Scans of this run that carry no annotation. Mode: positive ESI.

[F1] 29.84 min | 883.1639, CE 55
m/z       abundance
-------------------
75.7330   0.749
78.8191   0.657
190.8003  0.790
832.0697  0.890
874.0992  1.000

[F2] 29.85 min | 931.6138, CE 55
m/z       abundance
-------------------
81.7675   0.967
99.7383   0.892
232.9545  1.000

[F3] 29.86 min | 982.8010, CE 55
m/z       abundance
-------------------
105.9090  0.744
151.1589  0.825
184.9031  0.807
316.1932  0.783
355.7057  0.800
459.9334  0.966
746.6336  1.000

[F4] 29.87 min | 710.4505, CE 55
m/z       abundance
-------------------
90.9904   0.919
94.9707   0.857
162.1679  0.941
485.5257  1.000
604.6210  0.932

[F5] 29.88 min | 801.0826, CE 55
m/z       abundance
-------------------
77.7201   0.836
89.6718   1.000
95.8699   0.876
125.2632  0.966
348.3706  0.939
627.5350  0.894

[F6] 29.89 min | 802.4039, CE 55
m/z       abundance
-------------------
57.1990   0.619
60.6075   0.682
65.1912   0.815
70.9996   0.660
93.7200   0.809
173.3613  0.874
193.9873  0.833
222.5319  1.000
405.8036  0.869

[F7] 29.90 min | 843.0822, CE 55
m/z       abundance
-------------------
208.9776  0.900
343.0649  1.000
451.0222  0.839
459.8835  0.911

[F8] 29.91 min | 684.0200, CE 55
m/z       abundance
-------------------
58.9115   0.627
87.1096   0.811
89.0629   0.752
120.8977  0.924
167.8957  1.000
225.1947  0.799

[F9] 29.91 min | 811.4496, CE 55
m/z       abundance
-------------------
64.9898   0.758
99.8537   0.913
175.0883  0.877
184.0262  0.879
327.7219  0.937
342.3094  0.969
356.3300  1.000
527.0517  0.967

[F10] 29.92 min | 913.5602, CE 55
m/z       abundance
-------------------
66.0255   0.674
73.9448   0.722
80.8752   0.779
359.2265  1.000
580.9339  0.957

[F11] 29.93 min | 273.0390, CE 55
m/z       abundance
-------------------
54.5592   0.921
58.6769   0.910
60.5867   0.921
60.8696   0.887
72.7242   0.939
94.0311   0.869
120.1814  0.945
124.1364  1.000
245.2061  0.944

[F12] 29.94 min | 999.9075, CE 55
m/z       abundance
-------------------
70.9645   0.644
150.1819  0.675
165.0409  0.630
177.7820  0.664
206.7854  0.865
227.0778  0.719
483.4049  0.696
614.9224  1.000

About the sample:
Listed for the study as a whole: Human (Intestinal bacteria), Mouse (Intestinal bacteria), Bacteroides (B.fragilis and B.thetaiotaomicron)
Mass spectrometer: Thermo Q-Exactive HF
Time: 24 h
Material: culture medium supernatant
Treatment: 13C-labelled inulin tracer
Method: Fmoc-derivatization-LC-HRMS
Project: Investigation of polyamine biosynthesis and metabolism in gut microbiome by stale isotope resolved metabolomics
